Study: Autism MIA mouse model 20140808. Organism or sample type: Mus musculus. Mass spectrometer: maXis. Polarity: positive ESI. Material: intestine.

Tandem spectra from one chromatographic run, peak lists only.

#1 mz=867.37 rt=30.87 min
strong (>30%): 453.17
medium (5-30%): 805.38 804.15 768.82 747.15 650.87 546.82 516.29 457.17 455.20 455.17 454.17 452.28 452.25 444.08 311.25 268.93 205.33

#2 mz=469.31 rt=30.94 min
strong (>30%): 469.32 469.10 442.23 434.63 429.10 413.83 413.02 393.59 325.05 280.42 188.10 186.99 142.06 64.29
medium (5-30%): 441.67 416.81 364.26 292.00

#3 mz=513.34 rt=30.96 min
strong (>30%): 513.34 513.27 504.93 484.70 458.23 457.23 449.85 391.89 361.65 327.29 304.21 304.14 303.14 217.12 215.10 104.11
medium (5-30%): 465.80 275.65

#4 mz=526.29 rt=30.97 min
strong (>30%): 526.30 508.30 492.79 468.55 460.83 444.22 440.57 387.28 385.28 356.19 340.29 339.29 268.87 177.01 168.03 119.09 97.79 95.70

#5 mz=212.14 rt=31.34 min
strong (>30%): 209.09 207.05 187.00 161.97 153.02 147.12 144.98 131.01 123.12 98.97 75.99 54.38

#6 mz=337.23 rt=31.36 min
strong (>30%): 337.23
medium (5-30%): 337.19 318.87 317.05 293.14 291.67 289.18 286.66 261.95 259.90 240.09 238.62 162.94 160.23 121.10 104.24 85.37 49.64

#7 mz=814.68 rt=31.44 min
strong (>30%): 814.70 774.22 754.68 753.62 752.74 740.98 722.19 688.38 665.19 619.07 612.10 549.31 355.11 341.29 314.08 245.96 184.07 142.01

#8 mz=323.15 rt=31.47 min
strong (>30%): 323.16 323.13 299.91 298.92 290.89 290.60 279.64 270.12 254.62 227.95 193.12 179.96 157.54 136.94 117.04 113.07 111.12 98.99

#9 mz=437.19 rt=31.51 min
strong (>30%): 437.20 402.88 372.85 226.97
medium (5-30%): 423.29 418.24 413.80 396.59 394.23 364.25 319.89 282.90 263.61 198.05 173.02 167.01 155.01 139.15

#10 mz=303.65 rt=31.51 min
strong (>30%): 303.65 138.53 129.52
medium (5-30%): 294.63 275.61 267.67 265.89 259.92 251.14 247.55 214.95 184.07 183.05 157.54 151.54 133.10 104.10 69.86

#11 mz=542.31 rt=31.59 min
strong (>30%): 542.33 540.44 508.51 498.50 483.31 483.25 474.25 451.50 385.34 377.87 270.28 184.07 167.98 166.07 155.07 155.01 144.55 104.10

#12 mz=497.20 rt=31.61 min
strong (>30%): 494.82 494.34 457.23 419.20 377.35 375.38 361.28 361.18 337.27 335.09 307.04 303.65 277.17 241.98 226.12 184.10 157.54 90.85
